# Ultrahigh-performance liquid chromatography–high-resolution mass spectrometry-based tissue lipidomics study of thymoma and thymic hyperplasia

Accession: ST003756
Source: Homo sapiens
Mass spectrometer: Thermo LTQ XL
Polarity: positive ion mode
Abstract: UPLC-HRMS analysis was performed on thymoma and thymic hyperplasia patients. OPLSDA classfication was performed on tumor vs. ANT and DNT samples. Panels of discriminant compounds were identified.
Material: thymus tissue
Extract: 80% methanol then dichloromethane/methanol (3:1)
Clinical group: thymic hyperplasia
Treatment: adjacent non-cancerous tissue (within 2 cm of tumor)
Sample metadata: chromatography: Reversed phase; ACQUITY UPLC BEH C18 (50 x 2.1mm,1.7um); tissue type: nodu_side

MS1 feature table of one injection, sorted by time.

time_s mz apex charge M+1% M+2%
938 168.123 4.3e3 - - -
938 878.780 4.1e3 - - -
938 429.342 3.4e3 - - -
938 830.720 3.3e3 - - -
938 133.105 3.3e3 - - -
938 432.414 3.2e3 - - -
939 897.692 2.3e4 1 61 18
939 913.666 2.2e4 1 59 20
939 920.310 1.5e4 1 86 77
939 429.372 8.5e3 - - -
939 897.764 4.0e3 - - -
939 699.594 3.5e3 - - -
940 385.342 6.6e3 - - -
940 942.750 5.6e3 1 70 -
940 385.363 4.9e3 - - -
940 904.794 4.9e3 1 60 -
940 924.310 4.8e3 - - -
940 295.004 4.5e3 - - -
940 802.691 4.2e3 1 59 -
940 305.303 4.1e3 - - -
940 326.269 3.6e3 - - -
940 296.186 3.3e3 - - -
940 480.415 3.0e3 - - -
941 429.367 8.5e3 - - -
941 1054.296 4.2e3 - - -
941 334.112 3.8e3 - - -
941 777.678 3.7e3 - - -
941 850.749 3.5e3 - - -
941 848.732 3.2e3 - - -
942 866.780 4.5e4 1 55 -
942 743.614 1.1e4 1 54 -
942 871.735 7.3e3 1 73 -
942 971.847 4.0e3 - - -
942 117.102 3.9e3 - - -
942 455.420 3.2e3 - - -
943 897.750 1.7e4 1 60 26
943 759.589 6.9e3 1 66 -
943 486.470 5.9e3 - - -
943 717.600 5.2e3 - - -
943 868.798 5.0e3 - - -
943 331.340 4.1e3 - - -
943 128.070 3.0e3 - - -
943 131.118 3.0e3 - - -
943 936.824 2.9e3 - - -
944 712.644 4.2e4 1 38 10
944 895.735 1.8e4 - - -
944 769.630 1.3e4 1 42 -
944 913.724 8.5e3 - - -
944 937.724 6.4e3 - - -
944 393.291 6.3e3 - - -
944 180.102 5.3e3 - - -
944 172.153 4.7e3 - - -
944 840.764 4.7e3 - - -
944 800.747 4.2e3 - - -
944 272.222 3.4e3 - - -
944 123.091 3.3e3 - - -
944 178.159 3.2e3 - - -
944 212.150 3.2e3 - - -
944 887.708 3.2e3 - - -
945 785.603 8.1e3 1 60 -
945 809.705 4.7e3 - - -
945 820.738 4.5e3 - - -
945 209.154 4.4e3 - - -
945 1055.295 4.3e3 1 82 -
945 900.740 4.2e3 - - -
945 158.964 3.8e3 - - -
945 854.722 3.7e3 - - -
946 944.826 3.6e4 1 55 -
946 946.842 2.5e4 1 70 -
946 429.364 7.8e3 - - -
946 413.265 4.5e3 - - -
946 932.827 3.1e3 - - -
947 911.708 1.0e4 - - -
947 922.754 7.8e3 1 93 -
947 939.739 5.2e3 - - -
947 914.726 3.9e3 - - -
947 413.381 3.0e3 - - -
948 811.620 9.3e3 1 59 -
948 922.845 6.9e3 1 62 -
948 118.122 3.5e3 - - -
948 229.199 3.4e3 - - -
948 428.392 3.1e3 - - -
949 384.336 1.9e4 - - -
949 795.645 1.1e4 1 47 -
949 384.373 6.2e3 - - -
949 923.308 5.0e3 - - -
949 237.112 3.7e3 - - -
949 387.356 3.3e3 - - -
949 286.927 3.2e3 - - -
949 522.596 2.9e3 - - -
950 821.661 1.4e4 1 81 -
950 837.635 1.3e4 1 50 -
950 384.364 9.8e3 - - -
950 678.674 3.9e3 - - -
950 166.086 3.6e3 - - -
950 682.487 2.9e3 - - -
951 918.753 4.0e4 1 54 -
951 171.067 3.8e3 - - -
951 129.102 3.4e3 - - -
952 863.651 2.1e4 1 66 14
